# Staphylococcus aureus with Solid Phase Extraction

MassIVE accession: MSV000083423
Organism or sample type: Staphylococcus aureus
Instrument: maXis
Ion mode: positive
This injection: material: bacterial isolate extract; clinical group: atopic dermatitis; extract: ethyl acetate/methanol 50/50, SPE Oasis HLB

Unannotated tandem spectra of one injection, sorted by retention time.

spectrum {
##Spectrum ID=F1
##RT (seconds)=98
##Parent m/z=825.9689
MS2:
pk 245.9067 53
pk 248.9093 48
pk 266.8795 61
pk 268.8828 40
pk 310.8995 49
pk 335.8963 40
pk 397.9337 43
pk 469.9089 40
pk 521.8420 35
pk 825.9670 1000
}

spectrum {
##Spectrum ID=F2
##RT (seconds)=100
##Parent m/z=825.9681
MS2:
pk 245.8907 104
pk 263.9045 150
pk 337.9009 129
pk 347.9433 130
pk 377.9197 97
pk 546.8530 86
pk 581.9221 97
pk 582.9454 84
pk 695.9495 213
pk 825.9713 1000
}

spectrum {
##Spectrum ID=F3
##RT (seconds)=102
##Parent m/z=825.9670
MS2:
pk 245.8831 79
pk 246.9151 88
pk 254.8920 88
pk 337.8627 64
pk 449.9198 76
pk 618.7329 65
pk 673.9365 65
pk 693.9281 97
pk 695.9473 96
pk 825.9683 1000
}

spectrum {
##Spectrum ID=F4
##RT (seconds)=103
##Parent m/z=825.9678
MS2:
pk 245.8903 111
pk 250.9162 101
pk 322.9276 76
pk 337.1225 82
pk 457.0635 75
pk 465.9626 70
pk 581.9374 90
pk 581.9658 98
pk 582.8979 101
pk 825.9705 1000
}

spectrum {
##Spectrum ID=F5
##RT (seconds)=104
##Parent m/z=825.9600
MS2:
pk 229.9251 654
pk 229.9597 510
pk 231.0792 702
pk 245.9021 702
pk 253.9098 491
pk 326.9932 693
pk 337.8899 577
pk 449.9059 510
pk 561.9236 1000
pk 583.9418 693
}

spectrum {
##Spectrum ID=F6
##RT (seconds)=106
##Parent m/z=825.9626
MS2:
pk 259.9552 61
pk 265.9068 62
pk 275.9054 64
pk 299.8654 81
pk 506.8734 85
pk 561.9240 73
pk 581.9498 108
pk 693.9584 73
pk 822.0408 87
pk 825.9614 1000
}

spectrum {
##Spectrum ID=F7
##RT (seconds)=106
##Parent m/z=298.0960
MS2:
pk 83.0861 85
pk 136.0610 1000
pk 159.1340 234
pk 182.0779 322
pk 195.1368 187
pk 203.1346 124
pk 232.1059 41
pk 237.2179 132
pk 257.2669 127
pk 298.0982 452
}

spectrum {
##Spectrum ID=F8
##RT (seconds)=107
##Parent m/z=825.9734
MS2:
pk 166.0329 50
pk 245.8875 94
pk 247.9355 43
pk 427.9257 44
pk 570.1620 45
pk 581.9272 65
pk 693.9336 47
pk 693.9717 52
pk 695.9448 48
pk 825.9642 1000
}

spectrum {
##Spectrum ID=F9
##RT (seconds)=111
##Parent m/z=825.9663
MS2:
pk 175.9938 149
pk 245.8935 197
pk 263.9051 92
pk 315.9013 133
pk 315.9606 97
pk 335.9095 108
pk 355.9167 164
pk 462.0056 102
pk 581.9363 158
pk 825.9680 1000
}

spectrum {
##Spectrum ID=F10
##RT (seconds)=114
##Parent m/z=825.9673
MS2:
pk 154.0689 106
pk 263.9019 134
pk 307.9040 109
pk 335.9206 100
pk 337.8998 152
pk 387.9080 108
pk 583.9450 108
pk 693.9548 192
pk 742.5939 114
pk 825.9681 1000
}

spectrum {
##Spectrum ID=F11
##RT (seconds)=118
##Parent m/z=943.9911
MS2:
pk 299.0699 118
pk 326.9665 149
pk 376.0979 132
pk 425.1829 152
pk 457.2025 126
pk 521.0519 143
pk 657.9708 124
pk 772.9124 174
pk 789.9849 141
pk 943.9957 1000
}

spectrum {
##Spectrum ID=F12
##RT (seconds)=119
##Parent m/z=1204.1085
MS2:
pk 281.1820 43
pk 283.1065 837
pk 284.0948 47
pk 290.1870 47
pk 324.0864 75
pk 336.0917 40
pk 558.0356 87
pk 598.7996 54
pk 943.9934 1000
pk 944.9785 155
}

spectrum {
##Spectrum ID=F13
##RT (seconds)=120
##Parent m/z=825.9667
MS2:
pk 203.0511 87
pk 229.9163 88
pk 245.9035 113
pk 261.1106 93
pk 274.9410 90
pk 469.9187 100
pk 581.9506 95
pk 583.9267 146
pk 693.9558 183
pk 825.9781 1000
}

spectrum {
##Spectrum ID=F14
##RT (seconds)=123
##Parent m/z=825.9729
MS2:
pk 228.9114 102
pk 263.8901 98
pk 269.8809 103
pk 337.9065 102
pk 357.9010 99
pk 429.9381 90
pk 449.9089 75
pk 679.9800 93
pk 711.9886 82
pk 825.9663 1000
}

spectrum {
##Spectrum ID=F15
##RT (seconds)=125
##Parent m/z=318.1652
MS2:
pk 120.0411 269
pk 120.0819 231
pk 130.0673 285
pk 156.0818 289
pk 173.1300 318
pk 207.1244 223
pk 244.1632 1000
pk 245.0958 285
pk 285.1055 231
pk 300.1703 963
}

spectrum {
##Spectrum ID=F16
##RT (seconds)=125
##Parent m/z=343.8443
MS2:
pk 110.0713 900
pk 121.0382 450
pk 147.1117 422
pk 217.1373 546
pk 227.1833 390
pk 244.1652 1000
pk 248.1481 486
pk 268.1545 359
pk 306.1520 474
pk 341.1780 518
}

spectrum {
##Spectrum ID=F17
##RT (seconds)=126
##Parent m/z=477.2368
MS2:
pk 150.0507 72
pk 151.0588 95
pk 168.0640 99
pk 214.0464 213
pk 229.1548 1000
pk 249.0883 314
pk 432.2361 59
pk 460.2227 59
pk 475.1837 66
pk 477.2330 368
}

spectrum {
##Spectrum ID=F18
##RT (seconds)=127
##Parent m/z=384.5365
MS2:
pk 110.0711 280
pk 215.1392 766
pk 217.1182 1000
pk 235.1159 283
pk 249.0929 248
pk 266.1249 647
pk 272.1646 222
pk 296.1591 255
pk 314.1718 361
pk 363.1800 209
}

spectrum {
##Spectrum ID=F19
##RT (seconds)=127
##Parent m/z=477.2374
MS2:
pk 101.0676 152
pk 151.0693 206
pk 185.0957 253
pk 229.1551 1000
pk 230.1560 265
pk 249.0556 118
pk 249.0888 443
pk 376.1206 142
pk 459.2337 158
pk 477.2390 732
}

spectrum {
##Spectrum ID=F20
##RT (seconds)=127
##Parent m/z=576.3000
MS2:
pk 110.0706 153
pk 217.1181 910
pk 235.1197 519
pk 248.1151 237
pk 266.1274 621
pk 314.1730 1000
pk 315.1728 230
pk 350.1434 193
pk 363.1836 219
pk 391.1721 144
}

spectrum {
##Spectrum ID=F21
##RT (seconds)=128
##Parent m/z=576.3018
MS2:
pk 110.0699 258
pk 217.1181 516
pk 235.1176 527
pk 237.1243 173
pk 266.1250 691
pk 314.1729 1000
pk 363.1757 556
pk 376.1960 255
pk 500.2386 329
pk 576.2933 519
}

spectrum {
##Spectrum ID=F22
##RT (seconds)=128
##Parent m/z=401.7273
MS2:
pk 84.0796 147
pk 147.0737 109
pk 181.1353 73
pk 187.1113 61
pk 233.1314 110
pk 244.1299 1000
pk 261.1193 120
pk 281.1949 175
pk 299.2115 247
pk 300.2104 141
}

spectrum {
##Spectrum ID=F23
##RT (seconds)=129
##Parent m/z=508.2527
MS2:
pk 110.0724 385
pk 156.0794 45
pk 227.1184 175
pk 229.1152 45
pk 234.1291 40
pk 391.2048 233
pk 392.2110 58
pk 419.2099 66
pk 471.2018 44
pk 508.2523 1000
}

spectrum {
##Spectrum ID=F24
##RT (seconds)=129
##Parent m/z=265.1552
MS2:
pk 166.0753 1000
pk 181.1316 554
pk 183.1433 482
pk 185.1408 445
pk 206.1496 600
pk 227.0024 300
pk 244.1596 445
pk 259.0928 263
pk 263.1372 463
pk 263.2008 427
}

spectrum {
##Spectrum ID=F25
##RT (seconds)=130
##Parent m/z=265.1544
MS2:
pk 116.0379 84
pk 157.1335 84
pk 166.0624 104
pk 166.0887 452
pk 181.0772 71
pk 195.1207 145
pk 219.0224 131
pk 233.1602 94
pk 259.2096 89
pk 265.1552 1000
}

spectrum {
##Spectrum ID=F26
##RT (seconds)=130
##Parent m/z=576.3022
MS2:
pk 217.1197 521
pk 235.1205 638
pk 249.0962 403
pk 259.1371 375
pk 266.1292 893
pk 314.1680 1000
pk 335.1902 238
pk 350.1356 433
pk 363.1766 482
pk 576.3065 508
}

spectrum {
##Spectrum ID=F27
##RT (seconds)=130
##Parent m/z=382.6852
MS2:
pk 167.0801 387
pk 195.0789 365
pk 196.0585 477
pk 213.0902 189
pk 215.1382 687
pk 217.1218 456
pk 244.1665 1000
pk 259.0758 602
pk 266.1221 225
pk 277.0877 288
}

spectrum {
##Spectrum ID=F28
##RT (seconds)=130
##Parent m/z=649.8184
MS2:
pk 149.0760 159
pk 175.9876 263
pk 193.1037 155
pk 217.1139 302
pk 235.1200 153
pk 285.1001 241
pk 314.1677 1000
pk 349.1586 194
pk 413.1426 167
pk 647.2598 143
}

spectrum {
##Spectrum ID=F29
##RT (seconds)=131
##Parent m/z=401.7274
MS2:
pk 147.0761 518
pk 165.0999 300
pk 181.1244 273
pk 183.1378 286
pk 229.1485 300
pk 234.1343 391
pk 244.1246 1000
pk 267.1259 323
pk 299.2171 295
pk 359.0363 314
}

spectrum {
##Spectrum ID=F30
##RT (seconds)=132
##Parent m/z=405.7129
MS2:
pk 136.0581 251
pk 136.0749 661
pk 147.0793 332
pk 240.1356 206
pk 244.1283 1000
pk 275.1047 177
pk 292.1358 371
pk 391.1951 206
pk 403.1609 204
pk 405.7130 187
}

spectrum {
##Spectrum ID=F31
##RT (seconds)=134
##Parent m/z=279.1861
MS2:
pk 116.0699 1000
pk 117.0714 58
pk 129.1020 78
pk 159.1121 54
pk 197.1638 47
pk 213.1587 42
pk 229.1640 38
pk 230.1478 173
pk 255.1390 38
pk 279.1884 50
}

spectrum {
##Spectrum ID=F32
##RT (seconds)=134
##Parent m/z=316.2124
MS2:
pk 114.0921 118
pk 147.0706 112
pk 173.1286 125
pk 185.1715 98
pk 201.1125 98
pk 227.0958 98
pk 234.1755 93
pk 304.1567 135
pk 311.1737 105
pk 316.2115 1000
}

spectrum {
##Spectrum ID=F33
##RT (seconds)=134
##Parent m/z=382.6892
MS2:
pk 101.0753 114
pk 110.0733 131
pk 155.0929 194
pk 215.1380 1000
pk 217.1176 164
pk 237.1281 116
pk 266.1250 176
pk 267.1202 104
pk 272.1621 269
pk 314.1657 109
}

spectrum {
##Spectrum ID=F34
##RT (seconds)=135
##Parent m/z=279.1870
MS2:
pk 111.0934 39
pk 116.0713 1000
pk 117.0740 72
pk 129.1026 182
pk 210.1616 61
pk 213.1509 42
pk 219.0444 43
pk 229.1522 60
pk 230.1479 195
pk 256.1697 80
}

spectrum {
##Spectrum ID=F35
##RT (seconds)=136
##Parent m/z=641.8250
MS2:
pk 217.1220 765
pk 235.1249 351
pk 252.0771 288
pk 269.1081 496
pk 314.1739 1000
pk 315.1793 337
pk 363.1850 237
pk 397.1614 333
pk 573.2938 222
pk 641.8240 712
}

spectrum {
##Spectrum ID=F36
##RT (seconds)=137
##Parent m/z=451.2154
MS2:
pk 110.0713 146
pk 116.0717 124
pk 182.0785 103
pk 235.1138 81
pk 245.1294 85
pk 263.1483 109
pk 268.1233 105
pk 268.1655 97
pk 279.1321 1000
pk 451.2136 102
}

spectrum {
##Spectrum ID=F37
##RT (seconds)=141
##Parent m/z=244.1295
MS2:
pk 86.0974 1000
pk 131.0604 335
pk 132.0829 313
pk 132.1039 251
pk 147.1111 318
pk 158.9095 235
pk 226.1500 212
pk 227.0955 285
pk 231.0649 357
pk 244.1325 268
}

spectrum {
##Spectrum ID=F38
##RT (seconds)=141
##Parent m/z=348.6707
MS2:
pk 98.0952 159
pk 143.1152 1000
pk 144.1182 324
pk 158.0418 152
pk 171.1114 514
pk 172.1181 234
pk 217.1011 155
pk 237.1071 271
pk 244.1272 276
pk 301.1092 243
}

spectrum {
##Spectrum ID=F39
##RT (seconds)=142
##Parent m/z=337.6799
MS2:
pk 110.0705 89
pk 143.1176 611
pk 144.1205 62
pk 147.0744 71
pk 171.1131 433
pk 233.1294 89
pk 244.1296 1000
pk 244.1631 232
pk 245.1281 102
pk 261.1222 71
}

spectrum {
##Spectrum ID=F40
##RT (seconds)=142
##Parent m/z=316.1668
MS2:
pk 102.0568 128
pk 120.0839 112
pk 147.0763 114
pk 213.0873 82
pk 227.1130 123
pk 229.1548 725
pk 230.1615 109
pk 255.1096 92
pk 272.1347 1000
pk 293.1597 80
}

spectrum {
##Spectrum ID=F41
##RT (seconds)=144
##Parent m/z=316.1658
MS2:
pk 85.0475 115
pk 102.0571 167
pk 102.0904 89
pk 112.0918 90
pk 133.0786 90
pk 213.0927 102
pk 227.1041 150
pk 229.1529 559
pk 272.1347 1000
pk 273.1318 193
}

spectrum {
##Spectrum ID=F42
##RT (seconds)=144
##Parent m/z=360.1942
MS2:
pk 88.0453 117
pk 181.0752 117
pk 213.1618 210
pk 217.1325 145
pk 229.0961 150
pk 229.1478 133
pk 230.1606 161
pk 245.1257 210
pk 267.1139 130
pk 360.1984 1000
}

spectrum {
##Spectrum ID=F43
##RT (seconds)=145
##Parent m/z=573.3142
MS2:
pk 172.1072 39
pk 217.1346 125
pk 245.1279 35
pk 249.1373 43
pk 294.1602 37
pk 295.1919 34
pk 371.2164 42
pk 459.2369 45
pk 556.2798 65
pk 573.3150 1000
}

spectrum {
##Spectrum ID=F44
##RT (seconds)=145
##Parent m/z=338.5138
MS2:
pk 110.0728 251
pk 129.1051 211
pk 130.0840 158
pk 147.1107 391
pk 217.1326 197
pk 226.1555 445
pk 244.1657 1000
pk 245.1657 204
pk 266.1611 167
pk 313.1787 165
}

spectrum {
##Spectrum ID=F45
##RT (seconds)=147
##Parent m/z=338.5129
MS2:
pk 110.0725 1000
pk 129.1045 215
pk 130.0864 233
pk 155.0918 153
pk 217.1314 464
pk 226.1568 168
pk 240.1340 157
pk 244.1638 802
pk 245.1262 203
pk 245.1643 212
}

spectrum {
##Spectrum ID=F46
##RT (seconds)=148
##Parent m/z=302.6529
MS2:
pk 102.0572 279
pk 116.0717 1000
pk 130.0557 303
pk 136.0747 307
pk 159.0876 353
pk 170.0654 303
pk 195.1026 340
pk 233.1280 467
pk 261.1278 443
pk 291.7197 307
}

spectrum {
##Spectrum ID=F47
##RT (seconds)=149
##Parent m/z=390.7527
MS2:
pk 129.1032 94
pk 147.0777 102
pk 169.1364 86
pk 181.1336 104
pk 183.1514 85
pk 197.1649 119
pk 227.1077 138
pk 244.1283 1000
pk 323.2617 84
pk 341.2514 238
}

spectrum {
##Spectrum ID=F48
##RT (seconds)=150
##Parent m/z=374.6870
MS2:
pk 104.0544 220
pk 147.1113 111
pk 167.0831 519
pk 185.0898 139
pk 217.1253 167
pk 233.0938 410
pk 243.0789 367
pk 244.1635 1000
pk 245.1240 144
pk 259.0742 229
}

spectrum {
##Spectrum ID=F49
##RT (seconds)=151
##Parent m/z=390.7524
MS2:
pk 107.0501 215
pk 183.1451 232
pk 211.1442 161
pk 227.1028 163
pk 244.1300 1000
pk 245.1288 105
pk 299.2426 115
pk 341.2457 216
pk 342.2612 115
pk 355.2016 128
}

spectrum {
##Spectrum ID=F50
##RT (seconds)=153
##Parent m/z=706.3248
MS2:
pk 244.1310 122
pk 251.1232 178
pk 279.1138 153
pk 301.1478 104
pk 331.1604 217
pk 341.1863 119
pk 428.2159 1000
pk 429.2106 167
pk 644.0126 99
pk 706.3301 575
}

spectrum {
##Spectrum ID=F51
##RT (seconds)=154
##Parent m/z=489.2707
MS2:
pk 116.0734 385
pk 199.0518 341
pk 211.1440 1000
pk 217.1291 677
pk 245.1658 310
pk 269.1108 425
pk 277.1509 367
pk 278.1407 319
pk 279.1329 367
pk 280.1383 389
}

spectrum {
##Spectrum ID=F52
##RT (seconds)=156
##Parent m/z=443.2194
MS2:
pk 110.0692 221
pk 116.0694 944
pk 211.1520 188
pk 233.1269 1000
pk 244.1274 217
pk 248.1541 175
pk 251.1306 253
pk 334.1798 380
pk 395.1957 205
pk 443.2170 367
}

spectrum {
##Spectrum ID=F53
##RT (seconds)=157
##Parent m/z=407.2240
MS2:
pk 211.1486 246
pk 215.1419 201
pk 217.1180 1000
pk 218.1184 206
pk 244.1682 126
pk 284.1174 188
pk 286.1397 126
pk 294.1883 165
pk 384.1970 143
pk 407.2221 137
}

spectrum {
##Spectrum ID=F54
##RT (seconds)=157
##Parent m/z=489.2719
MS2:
pk 120.0453 116
pk 183.1501 300
pk 211.1512 355
pk 261.1237 207
pk 263.1466 315
pk 277.1551 140
pk 279.1340 369
pk 374.2050 125
pk 376.1835 151
pk 489.2777 1000
}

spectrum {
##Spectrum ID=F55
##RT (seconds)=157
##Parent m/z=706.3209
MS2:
pk 180.1039 73
pk 244.1309 187
pk 251.1248 84
pk 314.1699 89
pk 331.1733 120
pk 341.1827 82
pk 428.2152 1000
pk 429.2104 243
pk 704.3604 105
pk 706.3248 793
}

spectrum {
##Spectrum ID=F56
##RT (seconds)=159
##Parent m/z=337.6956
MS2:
pk 86.0942 64
pk 118.0882 47
pk 169.0547 51
pk 185.1649 1000
pk 186.1681 152
pk 213.1601 821
pk 214.1615 110
pk 237.1239 141
pk 244.1300 234
pk 334.1724 321
}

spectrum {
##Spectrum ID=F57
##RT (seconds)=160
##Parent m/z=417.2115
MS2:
pk 104.0536 299
pk 127.0866 326
pk 155.0802 408
pk 245.1325 1000
pk 261.1194 331
pk 263.1382 352
pk 274.1564 625
pk 302.1451 754
pk 303.1683 217
pk 345.6784 284
}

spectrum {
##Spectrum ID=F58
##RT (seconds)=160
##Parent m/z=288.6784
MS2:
pk 86.0958 49
pk 110.0708 235
pk 116.0714 1000
pk 117.0745 37
pk 178.1327 92
pk 183.1519 28
pk 215.1530 45
pk 223.1571 272
pk 251.1509 427
pk 252.1525 78
}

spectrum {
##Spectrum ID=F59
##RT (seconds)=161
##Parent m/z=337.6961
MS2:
pk 86.0943 118
pk 185.1331 79
pk 185.1666 1000
pk 186.1653 103
pk 213.1616 663
pk 244.1266 200
pk 244.1664 97
pk 266.1136 73
pk 334.1718 352
pk 335.1780 96
}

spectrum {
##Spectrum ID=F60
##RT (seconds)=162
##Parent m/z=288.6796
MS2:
pk 86.0965 43
pk 110.0709 363
pk 116.0705 1000
pk 117.0749 62
pk 178.1329 64
pk 211.1444 23
pk 223.1542 261
pk 224.1546 26
pk 251.1512 441
pk 252.1516 45
}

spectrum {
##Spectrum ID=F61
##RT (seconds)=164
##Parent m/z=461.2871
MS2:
pk 110.0704 249
pk 118.0904 168
pk 169.1361 237
pk 223.1560 449
pk 229.1486 217
pk 251.1497 823
pk 252.1531 392
pk 459.1843 231
pk 459.2562 306
pk 461.2878 1000
}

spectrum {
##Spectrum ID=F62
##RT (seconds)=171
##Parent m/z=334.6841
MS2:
pk 86.0958 104
pk 184.1073 94
pk 201.1237 1000
pk 209.1295 80
pk 212.1055 385
pk 213.1029 101
pk 229.1186 241
pk 229.1555 619
pk 230.1233 93
pk 249.1589 155
}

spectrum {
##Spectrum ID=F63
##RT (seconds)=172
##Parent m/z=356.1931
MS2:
pk 148.0631 83
pk 157.0968 77
pk 166.0544 88
pk 211.0760 84
pk 244.1248 83
pk 249.1584 79
pk 253.0699 68
pk 266.1382 72
pk 279.1707 75
pk 356.1943 1000
}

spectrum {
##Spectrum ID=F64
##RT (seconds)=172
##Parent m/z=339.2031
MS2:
pk 86.1022 83
pk 110.0746 111
pk 116.0715 1000
pk 229.1545 74
pk 239.1011 90
pk 247.1179 82
pk 251.1468 78
pk 261.1334 223
pk 263.1465 76
pk 288.1777 81
}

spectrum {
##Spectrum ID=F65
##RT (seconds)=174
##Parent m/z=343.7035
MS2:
pk 169.1071 68
pk 183.1527 27
pk 186.1354 55
pk 197.1041 57
pk 214.1283 128
pk 217.1308 51
pk 229.1541 1000
pk 230.1561 140
pk 278.1545 53
pk 311.1829 47
}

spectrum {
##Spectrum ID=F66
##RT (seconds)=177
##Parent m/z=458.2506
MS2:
pk 136.0732 214
pk 159.1212 224
pk 215.1385 422
pk 244.1224 227
pk 255.1590 391
pk 259.0754 230
pk 294.1643 193
pk 430.1833 193
pk 431.2522 354
pk 458.2484 1000
}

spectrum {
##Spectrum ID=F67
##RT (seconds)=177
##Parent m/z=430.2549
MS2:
pk 86.0963 307
pk 120.0852 513
pk 159.0948 347
pk 173.1296 321
pk 215.1369 379
pk 217.1330 1000
pk 230.1137 563
pk 245.1300 689
pk 271.0547 689
pk 360.2163 300
}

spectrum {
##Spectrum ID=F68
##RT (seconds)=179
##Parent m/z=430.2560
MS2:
pk 155.0834 176
pk 184.0931 131
pk 216.1227 264
pk 217.1348 423
pk 230.1183 263
pk 244.1691 133
pk 245.1282 1000
pk 246.1286 241
pk 276.1425 131
pk 359.2095 180
}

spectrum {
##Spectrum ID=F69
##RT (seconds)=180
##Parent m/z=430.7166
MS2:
pk 120.0800 425
pk 147.1134 425
pk 214.0893 491
pk 217.1379 1000
pk 230.1185 691
pk 245.1264 617
pk 246.1151 360
pk 359.1960 388
pk 365.2146 435
pk 430.7104 411
}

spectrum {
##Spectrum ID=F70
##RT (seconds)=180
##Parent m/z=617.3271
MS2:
pk 211.1445 180
pk 235.1229 302
pk 244.1296 749
pk 245.1280 225
pk 266.1225 250
pk 316.1851 628
pk 341.1791 1000
pk 342.1844 307
pk 363.1812 236
pk 617.3328 521
}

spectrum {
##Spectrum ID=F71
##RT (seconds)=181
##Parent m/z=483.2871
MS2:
pk 181.0965 59
pk 183.1479 124
pk 211.1440 123
pk 215.1377 1000
pk 216.1410 252
pk 244.1349 90
pk 308.1951 132
pk 316.1871 113
pk 409.2519 83
pk 476.2442 50
}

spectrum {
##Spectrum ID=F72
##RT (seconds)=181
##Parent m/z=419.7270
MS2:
pk 86.0942 245
pk 116.0791 191
pk 183.1539 229
pk 193.0800 213
pk 217.1312 215
pk 230.1147 1000
pk 314.1858 278
pk 337.2216 207
pk 365.2113 316
pk 399.2171 188
}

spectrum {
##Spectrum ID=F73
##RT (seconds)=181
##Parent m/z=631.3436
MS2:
pk 120.0785 296
pk 183.1479 444
pk 211.1415 346
pk 215.1382 277
pk 233.1548 366
pk 252.1307 277
pk 286.1771 327
pk 303.1624 249
pk 330.2025 1000
pk 331.2064 377
}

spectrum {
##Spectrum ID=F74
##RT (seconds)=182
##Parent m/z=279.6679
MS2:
pk 120.0829 1000
pk 130.0679 250
pk 151.1507 259
pk 166.0846 649
pk 167.0961 241
pk 168.1253 259
pk 171.1463 614
pk 197.1247 290
pk 199.1418 250
pk 235.1361 259
}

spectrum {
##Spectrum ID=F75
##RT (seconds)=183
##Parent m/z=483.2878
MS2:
pk 98.0437 46
pk 167.0805 58
pk 183.1487 56
pk 211.1420 250
pk 215.1376 1000
pk 216.1377 71
pk 294.1758 77
pk 308.1955 62
pk 316.1844 64
pk 325.1900 59
}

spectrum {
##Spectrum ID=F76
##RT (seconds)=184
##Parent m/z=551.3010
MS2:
pk 126.0561 83
pk 200.1371 735
pk 215.1384 220
pk 228.1351 709
pk 229.1545 180
pk 250.1154 188
pk 326.2062 1000
pk 327.2056 101
pk 437.7371 148
pk 438.2371 76
}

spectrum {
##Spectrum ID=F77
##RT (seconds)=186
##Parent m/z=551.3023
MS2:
pk 183.1106 64
pk 200.1394 463
pk 222.1136 73
pk 228.1334 171
pk 229.1544 182
pk 323.1290 58
pk 325.1938 62
pk 326.2073 1000
pk 327.2158 222
pk 437.7411 77
}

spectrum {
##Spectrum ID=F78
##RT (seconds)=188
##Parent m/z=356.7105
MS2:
pk 86.1013 109
pk 116.0683 220
pk 143.0929 117
pk 152.1251 124
pk 180.0568 168
pk 229.1512 1000
pk 230.1631 181
pk 231.1525 127
pk 240.1455 233
pk 337.1741 127
}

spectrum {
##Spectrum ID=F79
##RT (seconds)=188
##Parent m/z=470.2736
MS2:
pk 120.0800 38
pk 155.0816 33
pk 217.1327 116
pk 229.1542 1000
pk 230.1563 95
pk 245.1276 49
pk 376.2188 50
pk 382.2513 35
pk 411.2531 33
pk 470.2736 40
}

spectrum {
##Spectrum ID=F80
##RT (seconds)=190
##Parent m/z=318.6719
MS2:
pk 116.0707 1000
pk 120.0792 161
pk 136.0723 210
pk 233.1271 567
pk 233.1639 409
pk 234.1296 161
pk 245.1277 73
pk 261.1196 253
pk 261.1605 327
pk 262.1602 117
}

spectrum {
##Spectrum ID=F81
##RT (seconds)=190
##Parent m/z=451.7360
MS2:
pk 116.0683 411
pk 166.0845 494
pk 171.1082 567
pk 195.1486 928
pk 215.1408 833
pk 226.1649 422
pk 229.1567 1000
pk 230.1141 395
pk 340.2247 906
pk 350.1338 450
}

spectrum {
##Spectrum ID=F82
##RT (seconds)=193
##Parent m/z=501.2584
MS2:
pk 133.0605 30
pk 183.1500 41
pk 213.0846 103
pk 230.1128 1000
pk 231.1184 113
pk 233.1280 39
pk 252.1358 30
pk 261.1195 58
pk 337.2222 52
pk 365.2135 53
}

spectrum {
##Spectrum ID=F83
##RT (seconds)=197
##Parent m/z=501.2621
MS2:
pk 173.1274 334
pk 201.1242 195
pk 215.1384 1000
pk 226.1196 406
pk 230.1128 250
pk 245.1268 163
pk 337.2314 176
pk 340.1612 256
pk 348.1982 173
pk 453.2477 265
}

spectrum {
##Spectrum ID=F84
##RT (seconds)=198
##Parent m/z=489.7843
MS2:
pk 173.1275 350
pk 201.1245 187
pk 226.1183 126
pk 229.1539 340
pk 263.1370 151
pk 326.1709 138
pk 326.2061 1000
pk 327.2086 143
pk 340.1658 155
pk 453.2494 195
}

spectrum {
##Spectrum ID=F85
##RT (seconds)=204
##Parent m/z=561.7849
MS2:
pk 136.0749 396
pk 230.1127 963
pk 235.1435 1000
pk 236.1459 177
pk 245.1244 280
pk 246.1156 174
pk 263.1409 814
pk 359.2045 429
pk 502.2639 319
pk 527.2981 312
}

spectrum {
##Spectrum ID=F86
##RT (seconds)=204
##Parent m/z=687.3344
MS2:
pk 183.1512 197
pk 213.1200 221
pk 215.1382 210
pk 229.1561 1000
pk 230.1561 251
pk 244.1341 227
pk 440.2527 574
pk 477.2475 186
pk 572.2867 194
pk 685.3683 788
}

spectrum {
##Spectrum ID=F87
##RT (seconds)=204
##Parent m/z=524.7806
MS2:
pk 169.1335 150
pk 171.1497 146
pk 183.1456 196
pk 197.1306 150
pk 199.1423 230
pk 229.1533 1000
pk 263.1392 122
pk 390.7355 112
pk 411.2992 89
pk 480.2595 95
}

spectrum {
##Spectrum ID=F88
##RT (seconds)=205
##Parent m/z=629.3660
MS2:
pk 144.0757 276
pk 183.1522 386
pk 211.1160 238
pk 227.1077 279
pk 254.1479 231
pk 328.2268 362
pk 341.2102 345
pk 475.2003 252
pk 498.2666 324
pk 629.3698 1000
}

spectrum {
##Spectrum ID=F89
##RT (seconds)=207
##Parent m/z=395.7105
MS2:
pk 110.0710 423
pk 120.0841 241
pk 136.0747 335
pk 155.0800 292
pk 217.1401 364
pk 229.1532 1000
pk 245.1304 592
pk 261.1315 313
pk 355.2128 232
pk 383.2396 213
}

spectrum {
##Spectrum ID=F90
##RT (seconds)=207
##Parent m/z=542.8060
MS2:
pk 116.0671 147
pk 195.1787 121
pk 197.1237 280
pk 213.1015 128
pk 229.1533 197
pk 263.1356 596
pk 271.1681 124
pk 296.1958 144
pk 360.1912 1000
pk 361.1886 177
}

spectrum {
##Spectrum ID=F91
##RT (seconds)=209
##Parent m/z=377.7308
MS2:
pk 120.0799 192
pk 229.1123 247
pk 229.1527 1000
pk 230.1646 237
pk 282.1901 329
pk 290.1348 205
pk 291.1113 219
pk 296.1629 265
pk 335.1236 233
pk 375.3625 283
}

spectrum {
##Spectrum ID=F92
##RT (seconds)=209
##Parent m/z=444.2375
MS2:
pk 116.0457 190
pk 116.0724 1000
pk 118.0757 229
pk 120.0858 220
pk 235.1168 187
pk 245.1192 334
pk 262.1194 177
pk 263.1372 377
pk 265.1183 177
pk 267.1022 197
}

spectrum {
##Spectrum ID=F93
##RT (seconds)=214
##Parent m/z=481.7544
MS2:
pk 120.0804 1000
pk 171.1125 170
pk 199.1053 85
pk 217.1351 107
pk 223.1078 649
pk 227.1044 91
pk 228.1098 93
pk 245.1277 185
pk 326.1680 118
pk 471.2265 114
}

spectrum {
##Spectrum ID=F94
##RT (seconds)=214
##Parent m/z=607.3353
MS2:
pk 136.0781 122
pk 213.0899 237
pk 213.1559 101
pk 218.1383 138
pk 229.1556 106
pk 230.1130 1000
pk 337.2275 199
pk 365.2195 183
pk 376.2150 304
pk 594.3136 220
}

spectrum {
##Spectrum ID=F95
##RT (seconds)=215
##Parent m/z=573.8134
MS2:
pk 171.1505 466
pk 199.1454 1000
pk 229.1514 242
pk 245.1310 269
pk 344.1806 176
pk 474.7388 336
pk 475.2454 280
pk 475.7462 165
pk 480.2558 193
pk 526.2528 137
}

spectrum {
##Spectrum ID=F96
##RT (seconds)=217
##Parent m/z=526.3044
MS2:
pk 169.0723 251
pk 171.0927 347
pk 215.1387 989
pk 227.1575 598
pk 229.1517 535
pk 230.1627 347
pk 245.1203 244
pk 263.0984 247
pk 413.2187 498
pk 526.3094 1000
}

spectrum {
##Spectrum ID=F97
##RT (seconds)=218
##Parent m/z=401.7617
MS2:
pk 117.0734 111
pk 229.1556 1000
pk 230.1541 137
pk 234.1274 225
pk 240.1783 118
pk 251.1490 344
pk 280.1496 142
pk 324.2299 111
pk 336.9412 135
pk 376.1978 216
}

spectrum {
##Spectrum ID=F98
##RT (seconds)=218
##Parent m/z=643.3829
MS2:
pk 116.0654 283
pk 120.0828 219
pk 155.0716 341
pk 178.1256 228
pk 183.1492 585
pk 229.1560 392
pk 244.1329 309
pk 342.2433 508
pk 373.1994 264
pk 643.3851 1000
}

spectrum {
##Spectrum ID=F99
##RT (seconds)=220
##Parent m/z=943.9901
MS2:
pk 167.0807 165
pk 188.0751 159
pk 217.1204 153
pk 219.1072 177
pk 226.1257 174
pk 326.1701 204
pk 591.2780 192
pk 715.3829 201
pk 941.5126 156
pk 944.0020 1000
}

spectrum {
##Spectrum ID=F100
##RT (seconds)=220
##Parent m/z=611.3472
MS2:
pk 201.1199 44
pk 229.1201 44
pk 245.1131 1000
pk 246.1182 130
pk 287.1490 68
pk 296.1926 157
pk 342.1825 47
pk 373.1788 43
pk 395.2666 131
pk 583.3211 55
}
